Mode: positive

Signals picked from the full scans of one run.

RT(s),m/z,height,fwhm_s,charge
42,225.000,1.5e2,4,-
42,638.888,1.5e2,3,-
42,641.890,1.4e2,3,-
42,413.901,1.3e2,4,-
42,114.993,1.1e2,4,-
42,672.836,7.4e1,4,-
42,385.921,6.1e1,4,-
43,110.005,7.4e2,3,-
43,223.997,3.7e2,4,-
43,129.044,3.6e2,5,-
43,182.969,2.7e2,4,-
43,111.015,2.7e2,4,-
43,140.967,2.5e2,5,-
43,112.012,2.5e2,4,-
43,200.981,2.0e2,4,-
43,243.028,1.9e2,4,-
43,254.952,1.9e2,3,-
43,213.923,1.9e2,5,-
43,128.025,1.5e2,4,-
43,170.073,1.4e2,5,1
43,382.936,1.4e2,4,-
43,225.995,1.3e2,4,-
43,268.958,1.1e2,4,-
43,224.997,1.1e2,3,-
43,184.969,1.0e2,3,-
43,383.939,8.8e1,4,-
43,112.973,7.9e1,4,-
43,131.044,7.3e1,4,-
43,643.887,6.5e1,3,-
43,245.029,6.4e1,3,-
43,444.849,5.8e1,4,-
43,127.030,5.6e1,3,-
43,123.046,5.2e1,4,1
43,183.969,7.6e1,3,-
43,231.936,7.2e1,3,-
43,202.980,6.2e1,3,-
43,214.925,5.0e1,3,-
43,270.957,4.9e1,4,-
44,151.041,1.1e2,4,-
44,141.967,8.3e1,3,-
46,678.725,1.2e2,3,-
46,846.640,7.7e1,2,-
46,930.611,7.1e1,3,-
46,764.677,6.0e1,3,-
47,526.767,5.1e2,3,-
47,274.883,4.7e2,3,-
47,610.729,1.6e2,3,-
47,444.806,1.6e2,3,-
47,358.847,1.5e2,3,-
47,848.638,7.7e1,3,-
47,542.741,9.4e2,3,-
47,442.807,3.8e2,4,-
47,528.770,2.3e2,5,-
47,190.920,1.7e2,4,-
47,276.883,1.3e2,3,-
47,868.582,1.0e2,3,-
47,864.613,9.6e1,3,-
47,1114.491,9.1e1,2,-
47,702.648,9.1e1,3,-
47,962.545,8.1e1,2,-
47,936.563,7.1e1,3,-
47,950.559,6.8e1,3,-
47,530.765,5.5e1,3,-
47,1210.418,5.5e1,3,-
47,1024.534,5.1e1,3,1
47,1076.506,5.0e1,4,-
48,290.853,2.7e3,3,-
48,206.887,1.6e3,2,-
48,122.927,1.0e3,4,-
48,292.855,9.0e2,3,-
48,458.780,7.4e2,3,-
48,544.740,5.4e2,4,-
48,208.892,4.9e2,3,-
48,124.929,1.9e2,4,-
48,626.706,1.7e2,2,-
48,294.856,1.3e2,3,-
48,291.861,1.3e2,3,-
48,628.707,8.2e1,3,-
48,1182.479,5.9e1,2,-
48,1052.487,5.8e1,3,-
48,1158.479,4.9e1,2,-
48,214.853,7.9e1,3,-
49,212.856,4.1e2,2,-
49,185.039,4.1e2,2,-
49,175.126,1.3e2,2,-
50,184.080,1.5e2,2,-
50,105.117,8.3e1,3,-
50,147.082,2.6e2,5,-
50,258.118,1.7e2,3,-
50,174.899,1.5e2,5,-
51,149.071,7.2e1,3,-
51,148.063,5.3e2,3,-
51,130.053,3.7e2,4,-
51,102.059,1.2e2,3,-
51,104.074,8.8e1,2,-
52,215.025,6.7e1,4,-
52,219.033,1.4e2,5,-
53,219.038,1.5e2,4,-
53,455.123,2.1e2,3,-
55,293.073,3.4e2,3,-
